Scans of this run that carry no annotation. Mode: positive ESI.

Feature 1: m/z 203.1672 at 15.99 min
- > 70 %: 105.0706
- 30–70 %: 147.1180, 119.0857, 91.0547, 133.1026
- 10–30 %: 95.0862, 81.0704, 107.0866, 67.0539, 93.0702, 79.0541, 109.1004, 161.1319, 69.0691, 145.1021
- ≤ 10 %: 121.1006, 148.1238, 117.0690, 106.0736, 120.0902, 159.1167, 131.0837, 134.1066, 162.1360, 160.1219, 135.1153, 146.1036, 132.0918, 83.0848, 173.1310

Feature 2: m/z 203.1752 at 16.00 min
- > 70 %: 105.0698
- 30–70 %: 119.0859, 147.1172, 133.1019, 91.0547, 95.0862
- 10–30 %: 81.0700, 79.0535, 93.0705, 107.0865, 67.0536, 109.1004, 69.0681, 121.1028, 161.1335, 145.1012
- ≤ 10 %: 106.0729, 131.0865, 148.1221, 117.0702, 175.1473, 118.0746, 160.1251, 159.1140, 77.0372, 135.1193, 92.0688, 123.1147, 203.1781, 103.0588, 134.1031, 120.0883, 174.1380, 96.0864, 65.0399

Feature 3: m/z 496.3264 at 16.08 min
- > 70 %: 184.0735
- 30–70 %: 104.1070
- 10–30 %: 247.1311
- ≤ 10 %: 147.1149, 233.1508, 301.1837, 237.1455, 233.1914, 166.0686, 258.1125, 271.1797, 463.3007, 479.2589, 151.0780, 478.3239, 239.1524, 150.1063, 195.0676, 245.1619

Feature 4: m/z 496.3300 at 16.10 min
- > 70 %: 184.0732
- 30–70 %: 104.1077
- ≤ 10 %: 478.3356, 185.0807, 297.1739, 479.2766, 247.1325, 271.1741, 107.0846, 125.0894, 183.1169, 105.1105, 233.1537, 313.3124, 86.0972, 298.2193, 162.1016, 133.0988, 105.0708, 95.0894, 245.1583, 161.0986, 227.1142, 97.1043, 259.0948, 174.1583

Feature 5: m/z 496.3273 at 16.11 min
- > 70 %: 184.0743
- 30–70 %: 104.1072
- ≤ 10 %: 107.0837, 185.0766, 285.1859, 86.0967, 166.0750, 119.0848, 219.1367, 479.2967, 105.1150, 105.0740, 121.1043, 463.2905, 162.1014, 245.1909, 201.1299, 313.2903, 297.2046, 363.2465, 233.1564, 199.1077, 277.1650, 299.2258, 163.0773, 235.1225, 478.3204

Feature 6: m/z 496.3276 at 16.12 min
- > 70 %: 104.1080, 184.0738
- 10–30 %: 478.3380
- ≤ 10 %: 86.0995, 247.1269, 185.0781, 258.1050, 185.1288, 199.1317, 237.1702, 119.0910, 124.9971, 105.1116, 152.0719, 300.1647, 341.2969, 133.1030, 478.4193, 81.0646, 122.0639, 151.0690, 479.2947, 297.1842, 79.0527, 245.1313, 287.1907, 257.1520, 135.1142, 175.1146, 243.1092, 298.1858

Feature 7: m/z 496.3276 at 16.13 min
- > 70 %: 184.0754, 104.1074
- ≤ 10 %: 185.0760, 478.3211, 479.3344, 133.1020, 121.0928, 247.1302, 245.1658, 219.1305, 105.0685, 258.1143, 129.0758, 105.0379, 259.1189, 145.1111, 123.0850, 86.0987, 233.1575, 93.0697, 107.0878, 159.1179, 313.2637

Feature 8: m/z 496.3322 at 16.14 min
- > 70 %: 184.0731, 104.1069
- 30–70 %: 496.3357
- ≤ 10 %: 105.1094, 119.0848, 478.3187, 107.0849, 185.0788, 86.0981, 479.2788, 157.0923, 233.1508, 297.1778, 165.1240, 149.1045, 121.0993, 129.0889, 297.2467, 147.0814, 199.1490, 145.0949, 135.0797, 309.1859, 333.3280, 463.2974, 211.1448, 313.2748, 209.1342, 107.0470, 247.1249, 85.0649, 123.1196, 215.1698, 237.1276, 395.2122

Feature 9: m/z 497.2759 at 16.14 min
- > 70 %: 184.0730, 104.1073
- 10–30 %: 478.3363
- ≤ 10 %: 121.1015, 105.1103, 297.1919, 185.0819, 137.0993, 199.1391, 151.0770, 81.0700, 233.1589, 133.1077, 245.1549, 79.0537, 131.0860, 86.0966, 149.0963, 93.0702, 479.3002, 227.1404, 109.1081, 111.0447, 258.1067, 107.0857, 145.1021, 147.1116, 248.1259

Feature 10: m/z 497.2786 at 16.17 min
- > 70 %: 184.0729, 104.1074
- ≤ 10 %: 107.0865, 297.1872, 121.0998, 109.0986, 478.3317, 133.1019, 93.0714, 119.0868, 185.0755, 173.1250, 157.1004, 479.4222, 143.0865, 185.1336, 105.0700, 135.0794, 163.1055, 137.0956, 111.0453, 159.1155, 95.0836, 151.0734, 313.2930, 171.1180, 258.1124, 213.1237, 233.1583, 145.1012, 479.3242, 105.1125, 86.0968, 247.1441

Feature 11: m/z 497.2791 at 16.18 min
- > 70 %: 184.0741, 104.1080
- 10–30 %: 297.1815
- ≤ 10 %: 233.1541, 149.0942, 478.3275, 86.0966, 107.0873, 121.0988, 85.0624, 313.2681, 105.0642, 479.2809, 119.0839, 105.1132, 93.0713, 133.1032, 145.0994, 131.0874, 297.2214, 135.1147, 213.1261, 305.1696, 217.1181, 151.0752, 185.0816, 147.1159

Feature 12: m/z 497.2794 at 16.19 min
- > 70 %: 184.0727, 104.1073
- 10–30 %: 121.0989
- ≤ 10 %: 233.1562, 297.1834, 478.3263, 86.0973, 258.1048, 157.1035, 285.1859, 105.1095, 145.1023, 185.0824, 245.1480, 133.1013, 109.1019, 111.0422, 107.0885, 119.0849, 314.2767, 161.0939, 265.1403, 479.3741, 463.2743, 231.1379, 95.0859, 195.1138, 305.1852, 247.1344, 481.2705

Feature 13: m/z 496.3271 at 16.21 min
- > 70 %: 184.0744, 104.1076
- 10–30 %: 86.0959
- ≤ 10 %: 145.1015, 105.1089, 93.0698, 478.3328, 185.0736, 479.2935, 121.1010, 245.1503, 231.1387, 313.2791, 105.0713, 81.0695, 341.2845, 159.1069, 287.1922, 111.0404, 137.0946, 133.1051, 258.1062, 271.1616, 119.0871, 124.9983, 195.1127, 201.1232, 147.0788

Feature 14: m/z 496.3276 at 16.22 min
- > 70 %: 184.0734, 104.1066
- ≤ 10 %: 105.1116, 478.3311, 185.0795, 86.0950, 258.1149, 133.1027, 479.3184, 313.2769, 85.0635, 463.2910, 245.1483, 219.1540, 233.1505, 297.1826

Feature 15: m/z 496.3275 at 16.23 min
- > 70 %: 184.0728
- 30–70 %: 104.1075
- ≤ 10 %: 258.1070, 86.0944, 185.0799, 297.1858, 478.3316, 105.1130, 247.1327, 145.1011, 111.0426

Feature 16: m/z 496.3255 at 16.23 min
- > 70 %: 184.0733, 104.1076
- ≤ 10 %: 185.0758, 478.3412, 86.0948, 258.1092, 105.1137, 245.1470, 119.0875, 145.0966, 124.9990

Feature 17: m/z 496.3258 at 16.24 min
- > 70 %: 184.0749, 104.1078
- ≤ 10 %: 185.0712, 86.0943, 313.2669, 233.1485, 105.1106, 478.3352, 124.9998, 93.0725, 123.0825

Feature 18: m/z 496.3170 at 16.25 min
- > 70 %: 104.1071, 184.0740
- ≤ 10 %: 185.0751, 478.3390, 105.1095, 133.1021, 93.0703, 313.2684, 258.1012, 86.0950, 247.1249, 298.1870

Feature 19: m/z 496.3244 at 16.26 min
- > 70 %: 184.0727, 104.1076
- ≤ 10 %: 478.3306, 185.0726, 105.1158, 233.1486, 86.0948, 123.0790, 247.1381, 133.1140, 157.1021, 463.2986

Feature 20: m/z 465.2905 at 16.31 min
- > 70 %: 233.1531
- 10–30 %: 234.1577, 133.0976, 171.1161, 119.1008, 215.1430
- ≤ 10 %: 297.1812, 109.1014, 285.1886, 111.0611, 245.1520, 93.0713, 192.1229, 97.0658, 59.0524, 159.1395, 259.1975, 95.0558, 352.2496, 165.0919, 110.1009

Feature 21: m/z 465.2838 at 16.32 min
- > 70 %: 233.1537
- 10–30 %: 234.1577, 215.1408
- ≤ 10 %: 111.0471, 173.1321, 95.0842, 107.0844, 133.0977, 216.1438, 145.1009, 121.0963, 187.1199, 205.1534, 197.1265, 131.0932, 175.0835, 187.1551, 244.1556, 109.1000, 119.0881, 135.0715, 227.1323, 158.1130, 166.0955, 363.2624, 398.2742, 311.3536, 160.1129

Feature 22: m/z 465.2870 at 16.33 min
- > 70 %: 233.1542
- 10–30 %: 234.1613, 215.1418
- ≤ 10 %: 145.1044, 95.0925, 109.0968, 173.1403, 143.0807, 107.0831, 133.1005, 187.1503, 165.0907, 299.2437, 119.0931, 235.1588, 151.0748, 197.1510, 147.1151, 105.0681, 309.1823, 81.0706, 352.2248, 189.0858, 366.2909, 117.0773, 189.1797, 93.0698, 159.0785, 173.0933, 99.1169

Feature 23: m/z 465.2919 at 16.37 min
- > 70 %: 233.1553
- 10–30 %: 234.1578, 133.1023
- ≤ 10 %: 217.1497, 215.1432, 135.1179, 173.1408, 193.1202, 161.1330, 397.2386, 111.0518, 453.7237, 123.0854, 297.1802, 105.0803, 81.0713, 200.1602

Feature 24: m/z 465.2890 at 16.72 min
- > 70 %: 233.1542
- 10–30 %: 234.1570, 247.1382
- ≤ 10 %: 121.1018, 91.0527, 215.1386, 299.2168, 155.0815, 133.1010, 165.0893, 145.0979, 137.1370, 157.0993, 161.1359, 193.1681, 147.1193, 173.1286, 187.1471, 455.0836, 286.2084, 111.0822, 274.2281, 151.0699, 171.1153, 172.0871, 184.0738

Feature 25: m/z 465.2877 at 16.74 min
- > 70 %: 233.1547
- 10–30 %: 234.1563, 135.1161, 287.1990, 133.1023
- ≤ 10 %: 187.1484, 215.1470, 145.0992, 239.1820, 299.1948, 107.0855, 121.1010, 173.1329, 165.0927, 123.1142, 125.0564, 420.2771, 109.1010, 177.0903, 147.1149, 237.2202, 370.1945, 131.0857, 188.1516, 151.0731, 175.1393, 95.0869, 203.1134, 93.0755, 179.1032, 202.1812

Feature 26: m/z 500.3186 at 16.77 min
- > 70 %: 233.1554
- 10–30 %: 234.1573, 287.1953
- ≤ 10 %: 299.2035, 465.3026, 245.1179, 133.1024, 299.2698, 448.2622, 215.1471, 110.1000, 466.3138, 289.1248, 107.0803, 401.2486, 409.1977

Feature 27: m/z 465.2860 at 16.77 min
- > 70 %: 233.1530
- 10–30 %: 234.1561, 95.0855
- ≤ 10 %: 133.1027, 105.0706, 299.1983, 187.1441, 215.1429, 109.1032, 135.1282, 288.2048, 111.0421, 123.1169, 119.0851, 143.0856, 161.1307, 235.1604, 173.0939, 145.1003, 193.1244, 239.1818, 125.0588, 165.0979, 219.1444, 287.1895, 249.1828, 286.2456, 351.2041, 175.1477, 164.1710

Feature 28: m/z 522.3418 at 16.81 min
- > 70 %: 184.0734, 104.1065
- 30–70 %: 522.3481
- ≤ 10 %: 505.3430, 185.0899, 105.1080, 86.0948, 81.0675, 236.1585

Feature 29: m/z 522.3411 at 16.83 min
- > 70 %: 184.0726
- 30–70 %: 104.1078
- ≤ 10 %: 186.0780, 504.3412, 86.0932, 105.1306, 421.2376, 185.0777, 504.4675, 353.2789

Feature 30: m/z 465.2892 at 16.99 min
- > 70 %: 233.1538
- 10–30 %: 234.1596, 107.0833
- ≤ 10 %: 215.1403, 173.1344, 93.0702, 121.0980, 287.1942, 151.0763, 215.1679, 231.1288, 185.1337, 135.1138, 111.0446, 159.1120, 197.1319, 95.0838, 143.0836, 123.0802, 171.1116, 133.1010, 253.1966, 229.1672, 351.2379, 81.0699, 135.0796, 233.2510, 299.1967, 177.0958, 175.1129, 187.1490, 323.2025, 147.1201, 251.1765, 165.0952, 189.1524

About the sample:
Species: Eremophila bignoniiflora
Instrument: micrOTOF-Q II
Phylogenetic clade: ag
Material: leaf extract
Setting: widespread
Project: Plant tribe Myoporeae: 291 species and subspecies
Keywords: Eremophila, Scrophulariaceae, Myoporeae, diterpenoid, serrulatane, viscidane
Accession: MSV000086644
